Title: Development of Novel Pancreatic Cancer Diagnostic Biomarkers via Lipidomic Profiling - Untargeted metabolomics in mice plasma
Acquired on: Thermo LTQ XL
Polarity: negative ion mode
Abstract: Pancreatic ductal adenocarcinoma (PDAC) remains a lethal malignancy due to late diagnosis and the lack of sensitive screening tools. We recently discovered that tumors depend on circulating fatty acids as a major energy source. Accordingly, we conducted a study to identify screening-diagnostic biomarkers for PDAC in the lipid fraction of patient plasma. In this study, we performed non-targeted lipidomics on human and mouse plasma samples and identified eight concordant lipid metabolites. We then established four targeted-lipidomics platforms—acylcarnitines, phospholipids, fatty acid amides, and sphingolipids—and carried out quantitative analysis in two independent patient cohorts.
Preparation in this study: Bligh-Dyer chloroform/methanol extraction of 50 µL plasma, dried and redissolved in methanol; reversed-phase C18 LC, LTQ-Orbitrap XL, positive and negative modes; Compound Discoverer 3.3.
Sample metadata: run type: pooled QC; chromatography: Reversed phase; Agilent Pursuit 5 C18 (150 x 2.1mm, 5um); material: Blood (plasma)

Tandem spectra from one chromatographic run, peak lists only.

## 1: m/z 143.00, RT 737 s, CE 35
75.10(87) / 84.95(91) / 98.96(38) / 111.86(60) / 113.09(25) / 125.01(100)

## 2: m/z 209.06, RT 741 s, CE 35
96.79(20) / 121.13(6) / 136.88(28) / 139.68(14) / 140.98(100) / 152.54(37) / 164.90(67) / 166.13(18) / 181.12(34) / 192.78(21)

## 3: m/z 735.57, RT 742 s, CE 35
402.47(30) / 405.45(41) / 406.35(90) / 430.42(40) / 431.42(33) / 449.73(34) / 597.76(43) / 599.16(42) / 611.12(45) / 644.83(36) /
664.37(28) / 676.62(75) / 688.27(77) / 689.45(100) / 691.00(74) / 691.94(41) / 698.50(92) / 699.68(82)

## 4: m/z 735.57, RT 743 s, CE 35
367.62(30) / 403.23(21) / 405.53(41) / 415.61(32) / 430.68(28) / 431.46(76) / 482.48(35) / 529.44(21) / 563.67(20) / 575.20(35) /
598.82(20) / 616.23(49) / 666.44(36) / 688.76(29) / 689.68(36) / 698.54(100) / 699.86(68) / 700.97(22)

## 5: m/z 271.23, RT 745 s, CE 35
111.10(21) / 135.09(27) / 137.06(20) / 153.07(14) / 157.13(14) / 199.22(51) / 202.38(20) / 203.25(32) / 209.40(93) / 211.24(54) /
223.86(28) / 225.33(100) / 226.18(36) / 229.09(37) / 235.44(16) / 239.08(16) / 243.17(25) / 253.00(31)

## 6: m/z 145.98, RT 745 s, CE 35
58.91(50) / 100.91(33) / 101.99(99) / 102.96(100) / 115.03(28) / 116.94(26) / 146.00(21)

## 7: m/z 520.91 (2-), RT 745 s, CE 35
248.98(30) / 316.74(17) / 329.24(2) / 383.01(2) / 384.91(100) / 385.62(2) / 447.64(4) / 449.68(2) / 451.79(23) / 452.82(46) /
453.53(14) / 459.72(3) / 473.67(3) / 474.91(4) / 475.62(18) / 476.70(7) / 477.64(9) / 503.65(8)

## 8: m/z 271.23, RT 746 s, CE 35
112.83(17) / 124.83(12) / 166.94(12) / 172.99(10) / 199.45(68) / 201.91(10) / 203.11(41) / 209.21(54) / 211.04(12) / 212.17(10) /
225.23(36) / 226.38(36) / 227.26(100) / 239.70(12) / 243.54(37) / 252.56(32) / 253.32(36) / 254.47(18)

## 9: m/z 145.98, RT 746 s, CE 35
59.04(26) / 99.19(30) / 100.80(100) / 101.98(99) / 102.88(21) / 115.79(37)

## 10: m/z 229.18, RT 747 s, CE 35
92.94(22) / 147.00(8) / 155.16(6) / 159.16(7) / 161.11(23) / 165.33(6) / 167.07(100) / 170.11(28) / 172.97(27) / 183.22(24) /
184.21(42) / 184.91(80) / 186.02(69) / 196.94(16) / 201.24(15) / 210.71(11) / 213.28(7) / 229.14(9)

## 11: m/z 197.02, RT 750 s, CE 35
94.70(10) / 112.91(12) / 124.97(7) / 128.93(100) / 137.15(19) / 138.96(59) / 151.08(19) / 152.15(22) / 153.13(55) / 154.90(8) /
165.08(31) / 181.09(10) / 197.09(44)

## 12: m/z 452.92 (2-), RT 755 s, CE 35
248.83(23) / 282.94(3) / 316.98(100) / 337.38(3) / 381.25(5) / 384.75(45) / 389.54(3) / 393.47(2) / 407.52(7) / 409.45(4)

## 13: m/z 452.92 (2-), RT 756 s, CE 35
181.00(3) / 248.92(16) / 316.95(100) / 379.40(6) / 383.76(5) / 384.36(7) / 385.03(43) / 391.58(4) / 395.46(3) / 407.17(6) /
408.10(5) / 409.62(13) / 410.54(3) / 435.47(3)

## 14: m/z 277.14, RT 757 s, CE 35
120.96(6) / 140.74(21) / 145.01(16) / 150.06(11) / 165.92(11) / 171.99(31) / 209.08(100) / 217.21(11) / 231.16(5) / 233.30(24) /
245.01(15) / 259.27(10)

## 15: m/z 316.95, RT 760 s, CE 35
112.91(6) / 180.95(17) / 249.03(100)

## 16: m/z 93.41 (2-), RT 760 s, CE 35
92.85(100)

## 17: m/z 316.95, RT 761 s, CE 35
112.98(6) / 180.86(11) / 248.89(100)

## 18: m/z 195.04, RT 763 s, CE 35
95.94(11) / 97.01(21) / 117.06(33) / 125.92(27) / 149.06(38) / 150.86(100) / 151.83(57) / 153.30(20) / 164.05(18) / 166.04(40) /
167.21(42) / 169.03(74) / 192.94(26)

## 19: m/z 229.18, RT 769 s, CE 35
126.80(18) / 142.02(17) / 143.43(23) / 156.98(47) / 160.97(18) / 167.09(27) / 171.12(24) / 173.22(19) / 183.26(45) / 184.23(14) /
185.15(100) / 185.95(43) / 197.82(23) / 201.20(27) / 209.38(18) / 211.13(24) / 212.16(23) / 229.20(63)

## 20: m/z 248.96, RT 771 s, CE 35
112.80(100) / 180.10(3) / 180.91(30) / 205.26(6) / 235.22(5)

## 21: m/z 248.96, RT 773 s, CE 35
112.92(100) / 180.95(36) / 205.06(16) / 206.00(3) / 219.24(3) / 234.98(3)

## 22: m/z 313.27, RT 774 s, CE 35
148.95(13) / 155.19(13) / 211.22(14) / 213.39(33) / 241.22(54) / 243.16(14) / 244.28(44) / 245.21(52) / 251.31(32) / 253.29(43) /
267.38(67) / 268.50(13) / 269.24(57) / 270.35(36) / 271.50(14) / 284.33(42) / 294.56(50) / 295.57(100)

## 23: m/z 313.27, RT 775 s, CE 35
179.26(9) / 184.05(8) / 185.30(8) / 193.94(13) / 209.11(8) / 227.81(8) / 229.15(12) / 241.14(22) / 243.90(10) / 245.22(11) /
251.29(30) / 253.19(12) / 267.18(100) / 267.93(30) / 269.29(61) / 271.19(13) / 280.49(8) / 295.28(24)

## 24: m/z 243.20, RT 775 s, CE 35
101.21(9) / 126.90(14) / 157.01(9) / 171.10(35) / 174.30(8) / 174.97(100) / 179.13(14) / 181.19(29) / 185.15(7) / 187.12(8) /
197.18(39) / 198.26(21) / 199.08(13) / 200.34(12) / 214.23(18) / 215.09(8) / 225.03(66) / 228.11(10)

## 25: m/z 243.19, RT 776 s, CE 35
140.98(16) / 166.98(18) / 168.17(17) / 169.49(13) / 170.37(45) / 171.23(75) / 174.86(29) / 181.08(12) / 186.78(26) / 197.14(79) /
199.13(43) / 200.17(46) / 201.16(71) / 211.11(12) / 214.40(11) / 215.05(70) / 224.18(44) / 225.22(100)

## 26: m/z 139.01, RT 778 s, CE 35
71.00(11) / 82.88(8) / 95.15(14) / 96.97(100) / 108.86(38)

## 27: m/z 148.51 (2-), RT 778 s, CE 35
89.01(41) / 103.97(19) / 104.96(100)

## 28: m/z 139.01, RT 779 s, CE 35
71.02(10) / 96.89(100) / 110.95(8)

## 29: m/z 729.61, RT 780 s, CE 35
281.00(3) / 327.42(4) / 425.46(3) / 434.57(2) / 446.30(4) / 473.40(4) / 525.36(3) / 562.89(3) / 592.73(5) / 594.58(7) /
661.66(46) / 662.75(19) / 682.92(24) / 683.83(100) / 684.88(14) / 686.10(5) / 687.12(4) / 698.67(4)

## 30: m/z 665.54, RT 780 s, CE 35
260.97(3) / 295.06(3) / 354.42(90) / 355.41(9) / 434.41(3) / 445.14(4) / 512.81(2) / 530.12(6) / 530.72(100) / 535.81(4) /
593.11(3) / 596.59(4) / 597.47(5) / 598.56(2) / 619.16(5) / 621.09(5) / 647.90(3)

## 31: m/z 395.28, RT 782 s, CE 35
126.77(6) / 146.91(8) / 221.85(5) / 259.09(11) / 266.14(5) / 281.19(9) / 322.95(5) / 326.46(28) / 327.39(100) / 328.12(13) /
335.35(5) / 347.68(17) / 349.89(36) / 350.70(16) / 351.53(40) / 352.81(5) / 365.21(7) / 377.51(14)

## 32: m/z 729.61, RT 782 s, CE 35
389.30(2) / 449.63(2) / 457.13(3) / 462.97(2) / 660.77(9) / 662.01(20) / 662.89(8) / 670.08(3) / 683.10(25) / 683.92(100) /
684.88(4) / 685.86(16) / 709.58(3)

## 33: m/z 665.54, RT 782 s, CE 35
354.43(100) / 355.42(2) / 403.50(3) / 529.21(3) / 530.72(83) / 575.76(3) / 577.70(3) / 592.97(3) / 596.65(2) / 597.51(6) /
603.98(3) / 606.81(2) / 619.29(2) / 620.07(2) / 621.06(5) / 635.02(2)

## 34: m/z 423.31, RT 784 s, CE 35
223.18(11) / 293.49(10) / 336.32(27) / 337.31(9) / 349.56(14) / 351.61(18) / 354.49(44) / 355.48(100) / 356.55(20) / 361.41(25) /
363.44(22) / 365.30(14) / 377.72(13) / 379.22(19) / 380.83(9) / 395.68(11) / 405.54(32) / 406.49(8)

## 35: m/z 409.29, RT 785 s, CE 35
213.19(3) / 215.07(3) / 232.32(4) / 256.21(7) / 269.53(3) / 299.19(4) / 304.15(3) / 307.44(7) / 335.46(3) / 340.26(20) /
341.39(100) / 342.55(20) / 347.21(5) / 349.60(6) / 364.90(49) / 365.79(16) / 366.49(4) / 391.46(11)

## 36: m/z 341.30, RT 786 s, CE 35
199.33(14) / 240.89(33) / 255.34(21) / 269.32(63) / 272.12(100) / 273.17(97) / 277.09(25) / 279.14(90) / 280.34(49) / 281.12(16) /
286.22(15) / 295.31(69) / 297.33(56) / 298.38(41) / 308.40(19) / 323.37(17) / 324.45(17) / 326.11(29)

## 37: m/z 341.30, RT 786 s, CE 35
223.43(12) / 238.83(16) / 241.38(20) / 269.18(31) / 272.32(56) / 273.52(36) / 274.14(29) / 279.37(20) / 284.15(16) / 295.33(94) /
296.35(12) / 297.29(100) / 298.29(27) / 299.45(13) / 321.44(14) / 322.73(20) / 323.40(14) / 324.45(19)

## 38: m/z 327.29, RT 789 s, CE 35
126.81(20) / 183.12(41) / 191.24(17) / 241.15(20) / 243.45(13) / 251.50(29) / 253.25(12) / 255.17(66) / 257.45(24) / 258.28(21) /
259.37(48) / 265.48(62) / 281.15(100) / 282.34(71) / 283.34(77) / 285.33(14) / 291.49(40) / 309.29(66)

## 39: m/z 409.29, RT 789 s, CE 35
153.03(4) / 155.14(4) / 158.93(3) / 215.09(5) / 231.21(3) / 282.35(4) / 283.44(3) / 295.40(3) / 325.49(4) / 340.44(16) /
341.33(100) / 342.55(11) / 363.54(17) / 364.62(7) / 365.42(18) / 366.22(5) / 389.64(5) / 391.58(35)

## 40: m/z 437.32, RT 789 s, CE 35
211.43(3) / 225.97(4) / 281.03(5) / 301.41(3) / 333.50(4) / 351.30(5) / 365.08(4) / 366.39(3) / 368.54(16) / 369.46(100) /
370.38(5) / 377.49(6) / 392.95(19) / 393.69(18) / 394.45(27) / 404.52(3) / 419.70(4) / 420.67(9)

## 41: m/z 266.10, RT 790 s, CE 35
97.13(18) / 129.88(32) / 137.99(56) / 149.36(26) / 154.79(18) / 181.06(18) / 182.06(58) / 197.14(81) / 199.07(77) / 203.21(16) /
221.32(20) / 222.18(18) / 223.15(78) / 235.16(28) / 237.13(100) / 238.18(19) / 247.17(40) / 249.16(57)

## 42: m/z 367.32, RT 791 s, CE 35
137.02(20) / 187.20(9) / 214.28(10) / 221.19(9) / 223.11(10) / 297.62(11) / 300.31(56) / 301.14(28) / 302.19(20) / 307.44(13) /
308.55(29) / 311.28(34) / 323.53(26) / 325.47(100) / 326.32(12) / 339.56(8) / 350.81(16) / 351.58(17)

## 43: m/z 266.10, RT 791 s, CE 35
93.09(12) / 96.95(24) / 123.74(13) / 138.03(51) / 167.11(21) / 181.04(15) / 182.15(89) / 194.34(38) / 196.97(21) / 199.20(100) /
207.25(16) / 211.22(27) / 221.05(33) / 223.25(42) / 231.25(13) / 236.13(28) / 237.16(46) / 249.29(28)

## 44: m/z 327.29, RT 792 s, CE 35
115.00(7) / 126.98(7) / 166.84(8) / 181.27(15) / 243.60(6) / 255.32(67) / 257.42(15) / 259.24(27) / 260.45(11) / 265.48(11) /
266.48(11) / 281.17(49) / 282.39(33) / 283.36(100) / 285.55(7) / 298.25(10) / 309.15(32) / 312.44(15)

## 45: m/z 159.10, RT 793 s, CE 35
74.80(72) / 86.86(41) / 88.75(7) / 97.09(17) / 112.91(64) / 113.97(37) / 114.96(100) / 138.83(20) / 141.21(31)

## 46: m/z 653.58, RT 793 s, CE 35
340.13(2) / 515.64(8) / 516.87(3) / 517.48(4) / 527.48(2) / 544.56(2) / 547.67(2) / 554.75(2) / 586.57(3) / 606.70(6) /
607.78(100) / 608.96(7) / 612.18(3) / 634.77(2)

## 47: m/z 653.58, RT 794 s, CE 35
318.14(2) / 449.13(3) / 517.46(5) / 585.75(2) / 606.67(5) / 607.85(100) / 608.79(12) / 609.70(3) / 634.94(2)

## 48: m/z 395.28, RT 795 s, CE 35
226.65(4) / 259.16(6) / 283.23(6) / 294.40(8) / 322.58(6) / 323.51(5) / 326.08(11) / 327.43(100) / 328.46(8) / 333.28(5) /
334.31(4) / 335.34(5) / 339.30(3) / 350.23(24) / 351.55(27) / 367.33(4) / 377.41(17) / 379.25(4)

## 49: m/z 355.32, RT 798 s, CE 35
175.06(15) / 212.84(17) / 244.39(13) / 266.66(24) / 271.27(21) / 283.01(20) / 286.05(17) / 287.24(100) / 292.23(23) / 293.29(32) /
309.33(72) / 310.58(50) / 311.44(71) / 312.39(28) / 320.51(25) / 325.45(15) / 337.36(27) / 339.97(15)

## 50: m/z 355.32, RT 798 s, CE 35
198.94(16) / 214.63(11) / 252.53(17) / 255.43(47) / 267.44(23) / 269.46(17) / 275.13(12) / 286.25(30) / 287.35(19) / 293.48(61) /
297.51(25) / 300.27(12) / 309.42(63) / 310.31(24) / 311.33(100) / 319.13(23) / 323.16(19) / 327.18(12)

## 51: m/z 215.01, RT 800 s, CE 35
115.17(23) / 128.85(8) / 132.77(12) / 141.21(31) / 143.10(41) / 144.18(14) / 144.95(17) / 153.06(50) / 156.71(14) / 169.21(57) /
170.17(11) / 171.07(100) / 172.18(14) / 180.68(13) / 186.98(35) / 197.10(32) / 215.09(9)

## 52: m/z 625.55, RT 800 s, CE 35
311.54(6) / 338.67(3) / 339.36(4) / 342.50(5) / 490.70(100) / 491.78(26) / 511.54(6) / 529.36(3) / 547.70(3) / 554.14(2) /
557.41(22) / 558.25(12) / 562.24(3) / 565.65(6) / 579.82(17) / 606.82(4)

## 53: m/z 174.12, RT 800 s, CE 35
57.00(5) / 112.96(11) / 113.84(26) / 115.22(15) / 118.93(16) / 130.96(47) / 132.97(62) / 146.95(100) / 147.92(11) / 157.01(7) /
162.31(6)

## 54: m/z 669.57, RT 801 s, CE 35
623.77(100) / 624.89(9)

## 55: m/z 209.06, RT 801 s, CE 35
119.73(20) / 122.98(16) / 141.07(100) / 147.13(17) / 148.74(28) / 152.21(5) / 152.93(16) / 163.18(27) / 164.04(28) / 164.79(23) /
165.39(9) / 168.06(8) / 176.14(10) / 176.78(11) / 181.22(29) / 182.26(16) / 195.21(4)

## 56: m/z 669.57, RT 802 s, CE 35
623.79(100) / 624.70(11)

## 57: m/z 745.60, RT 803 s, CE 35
699.77(100) / 700.82(9)

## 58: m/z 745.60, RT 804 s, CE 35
677.85(3) / 698.78(5) / 699.82(100) / 700.83(9)

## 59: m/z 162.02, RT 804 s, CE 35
117.26(100) / 131.14(15) / 134.99(35) / 143.09(30) / 146.88(49)

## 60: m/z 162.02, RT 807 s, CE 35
92.80(100) / 100.89(36) / 117.11(53) / 118.05(65) / 120.78(41)

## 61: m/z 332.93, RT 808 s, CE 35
128.80(75) / 164.93(11) / 181.04(11) / 182.69(6) / 209.00(10) / 228.16(18) / 240.97(8) / 249.06(100) / 258.23(7) / 265.03(43) /
265.93(9) / 273.29(40) / 274.25(33) / 275.40(14) / 288.02(7) / 289.29(19) / 290.17(16) / 305.26(23)

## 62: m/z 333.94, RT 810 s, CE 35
128.96(18) / 157.10(14) / 160.06(13) / 179.13(22) / 196.84(39) / 204.87(26) / 231.03(20) / 247.04(23) / 249.06(100) / 265.12(99) /
266.32(27) / 267.20(19) / 271.07(21) / 275.26(18) / 287.20(42) / 289.36(77) / 290.32(50) / 291.47(29)

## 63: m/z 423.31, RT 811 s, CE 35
281.45(4) / 295.32(4) / 297.79(3) / 311.60(4) / 337.40(3) / 349.50(5) / 350.93(10) / 354.29(9) / 355.39(100) / 356.51(16) /
361.43(3) / 378.43(11) / 379.41(16) / 395.02(6) / 403.60(3) / 404.40(3) / 405.61(23)

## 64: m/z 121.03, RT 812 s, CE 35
76.69(78) / 120.80(100)

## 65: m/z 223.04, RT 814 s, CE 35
112.67(6) / 122.74(9) / 136.11(6) / 155.05(100) / 176.20(4) / 176.92(17) / 177.52(5) / 179.09(84) / 180.11(9) / 189.06(9) /
194.05(21) / 195.08(62) / 196.26(7) / 197.20(18) / 205.08(7) / 207.92(5)

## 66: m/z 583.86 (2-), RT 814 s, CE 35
310.14(32) / 313.41(72) / 367.41(37) / 424.95(88) / 437.36(71) / 448.15(72) / 449.06(100) / 465.05(36) / 494.41(51) / 500.72(37) /
512.73(33) / 514.14(42) / 515.36(97) / 519.66(35) / 522.84(57) / 537.20(67) / 539.59(88) / 540.63(46)

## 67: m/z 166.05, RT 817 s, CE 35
92.89(70) / 96.85(25) / 102.73(26) / 104.70(24) / 120.92(100) / 121.82(22) / 122.93(16) / 134.98(27) / 151.21(25) / 166.03(29)

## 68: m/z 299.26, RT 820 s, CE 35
185.01(12) / 195.04(7) / 199.27(8) / 213.20(6) / 215.03(9) / 225.99(8) / 230.97(100) / 231.71(7) / 232.33(13) / 237.40(24) /
239.37(17) / 241.15(5) / 253.46(16) / 255.23(31) / 256.15(10) / 271.18(5) / 280.33(5) / 281.31(52)

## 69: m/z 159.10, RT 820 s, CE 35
89.78(55) / 90.91(22) / 96.94(100) / 100.60(43) / 112.96(81) / 113.98(19) / 115.07(62) / 129.98(21) / 131.02(30) / 140.85(24)

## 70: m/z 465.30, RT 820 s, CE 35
147.19(9) / 323.18(16) / 325.42(13) / 329.04(5) / 334.37(11) / 337.43(12) / 375.63(7) / 391.61(7) / 395.42(17) / 396.78(78) /
397.47(100) / 398.70(11) / 401.42(6) / 405.52(6) / 420.64(40) / 421.50(34) / 422.63(11) / 437.44(7)

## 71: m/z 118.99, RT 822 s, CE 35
74.90(100)

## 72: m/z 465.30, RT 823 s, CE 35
257.34(4) / 329.12(11) / 353.41(4) / 393.20(10) / 394.32(4) / 396.39(16) / 397.49(100) / 398.27(5) / 398.96(5) / 401.27(4) /
405.27(12) / 407.81(6) / 419.51(16) / 420.56(33) / 421.49(34) / 422.43(12) / 433.53(4) / 436.96(9)

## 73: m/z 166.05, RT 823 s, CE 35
83.03(9) / 96.92(45) / 98.81(37) / 120.95(12) / 122.20(27) / 122.95(78) / 124.95(22) / 133.03(100) / 135.14(22) / 136.94(17)

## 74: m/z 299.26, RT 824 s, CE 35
199.19(6) / 213.06(17) / 227.24(16) / 229.23(6) / 230.38(46) / 231.20(100) / 232.27(14) / 238.26(12) / 239.55(7) / 248.28(6) /
253.29(67) / 254.64(7) / 255.33(53) / 256.14(7) / 256.97(7) / 263.19(13) / 267.11(6) / 281.29(38)
